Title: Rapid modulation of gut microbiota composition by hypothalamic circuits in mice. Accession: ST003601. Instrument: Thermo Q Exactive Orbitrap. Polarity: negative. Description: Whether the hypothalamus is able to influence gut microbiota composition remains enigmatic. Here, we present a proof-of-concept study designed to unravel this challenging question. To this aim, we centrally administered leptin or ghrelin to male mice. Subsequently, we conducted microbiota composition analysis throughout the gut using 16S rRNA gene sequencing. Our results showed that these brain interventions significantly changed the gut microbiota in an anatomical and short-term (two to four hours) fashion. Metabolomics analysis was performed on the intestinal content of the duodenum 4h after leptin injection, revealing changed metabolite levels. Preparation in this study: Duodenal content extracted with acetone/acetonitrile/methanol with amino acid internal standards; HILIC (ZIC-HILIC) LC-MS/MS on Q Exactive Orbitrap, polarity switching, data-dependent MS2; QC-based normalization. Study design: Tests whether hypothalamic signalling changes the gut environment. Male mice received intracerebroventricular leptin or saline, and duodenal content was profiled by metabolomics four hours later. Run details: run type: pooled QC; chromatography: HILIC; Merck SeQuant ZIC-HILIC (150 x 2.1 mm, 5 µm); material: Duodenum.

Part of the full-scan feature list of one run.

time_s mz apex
579 177.0299 5.5e4
579 165.0203 5.3e4
579 441.1579 5.1e4
579 90.9868 5.0e4
583 334.1444 8.7e5
583 357.2145 4.6e5
583 294.1229 4.3e5
583 512.2683 3.9e5
583 314.1720 3.4e5
583 488.2721 3.0e5
583 393.1911 2.8e5
583 135.9722 1.9e5
583 296.1195 1.5e5
583 350.1491 1.4e5
583 138.0209 1.2e5
583 202.9526 9.8e4
583 69.0094 8.0e4
583 462.2025 7.1e4
583 155.8753 5.0e4
586 253.0962 8.8e5
586 219.0813 8.1e5
586 166.8341 8.0e5
586 71.0139 7.5e5
586 187.8618 7.4e5
586 287.0804 6.1e5
586 228.0553 5.8e5
586 193.8162 5.1e5
586 189.8589 5.1e5
586 256.8219 4.7e5
586 258.8187 4.4e5
586 463.1868 4.4e5
586 253.8268 3.9e5
586 219.8457 3.9e5
586 545.2925 3.8e5
586 275.0536 3.6e5
586 395.1707 3.5e5
586 91.0005 3.4e5
586 470.2617 3.2e5
586 359.1937 2.7e5
586 368.1599 2.6e5
586 261.8131 2.5e5
586 221.8430 2.5e5
586 255.0931 2.3e5
586 456.2462 1.9e5
586 169.0516 1.6e5
586 205.8402 1.5e5
586 277.1191 1.4e5
586 207.8373 1.4e5
586 162.8347 1.3e5
586 116.9299 1.3e5
586 260.8157 1.3e5
586 277.0509 1.2e5
586 182.9962 1.1e5
586 500.2720 9.0e4
586 138.8613 8.4e4
589 278.1145 8.1e5
589 101.0253 7.2e5
589 330.1671 7.0e5
589 215.0233 4.6e5
589 292.1300 4.0e5
589 341.1831 3.2e5
589 387.1884 2.3e5
589 190.9293 1.6e5
589 474.2570 1.4e5
589 273.0199 1.4e5
589 124.9562 8.4e4
589 109.0420 6.4e4
592 131.0362 8.6e5
592 149.0466 7.8e5
592 87.0094 7.2e5
592 293.0489 6.3e5
592 585.2892 5.5e5
592 445.2304 3.1e5
592 405.1814 2.8e5
592 85.0300 2.5e5
592 313.0534 2.0e5
592 98.9077 1.0e5
592 206.0499 8.3e4
592 529.2979 7.9e4
592 227.0234 6.0e4
596 226.0723 5.3e5
596 332.1829 5.2e5
596 401.2044 4.3e5
596 324.1332 4.2e5
596 412.2202 2.5e5
596 394.1623 2.1e5
596 417.2353 1.9e5
599 329.1831 6.1e5
599 386.2044 5.3e5
599 302.1721 4.4e5
599 365.1598 4.4e5
599 531.2776 3.0e5
599 358.1179 2.4e5
599 391.1653 1.9e5
599 430.2309 1.7e5
599 427.1427 1.5e5
602 317.0101 2.4e5
602 179.0680 1.5e5
602 90.9895 1.1e5
602 122.0260 1.1e5
